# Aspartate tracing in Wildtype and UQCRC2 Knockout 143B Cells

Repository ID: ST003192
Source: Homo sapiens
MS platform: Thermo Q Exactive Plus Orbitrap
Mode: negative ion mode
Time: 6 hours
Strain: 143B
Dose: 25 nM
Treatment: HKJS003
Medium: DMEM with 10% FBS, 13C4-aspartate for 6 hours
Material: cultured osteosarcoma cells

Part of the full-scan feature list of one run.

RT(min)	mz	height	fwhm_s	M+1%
3.58	105.044	8.3e4	17	-
3.58	163.061	8.0e4	10	-
3.58	92.024	8.0e4	10	-
3.58	134.035	7.9e4	17	-
3.58	123.055	7.7e4	36	-
3.58	118.040	7.7e4	17	-
3.58	82.040	7.1e4	10	-
3.58	148.050	6.2e4	22	-
3.58	133.051	6.1e4	10	-
3.58	186.077	5.7e4	4	-
3.58	124.050	5.5e4	12	-
3.58	122.035	5.3e4	10	-
3.58	150.066	5.3e4	22	-
3.58	114.935	5.2e4	6	-
3.58	81.044	4.9e4	26	-
3.58	107.024	4.8e4	13	-
3.58	162.066	4.4e4	9	-
3.58	110.034	4.3e4	12	-
3.58	99.018	4.1e4	39	-
3.58	184.097	3.7e4	66	-
3.58	113.034	2.9e4	33	-
3.58	173.045	2.8e4	9	-
3.58	149.096	2.4e4	10	-
3.58	211.097	2.3e4	10	-
3.60	90.008	2.2e5	42	-
3.60	167.978	1.3e5	19	-
3.60	283.280	3.0e4	86	-
3.60	237.133	2.8e4	10	-
3.60	195.102	2.5e4	19	-
3.60	208.097	2.5e4	13	-
3.60	154.050	2.5e4	12	-
3.60	91.039	2.5e4	44	-
3.65	218.102	1.5e5	31	-
3.70	91.021	2.1e5	9	-
3.70	157.115	8.1e4	15	-
3.70	157.112	3.1e4	6	-
3.70	164.034	2.9e4	6	-
3.70	146.044	2.3e4	6	-
3.72	108.020	4.8e4	6	-
3.72	179.070	3.5e4	12	-
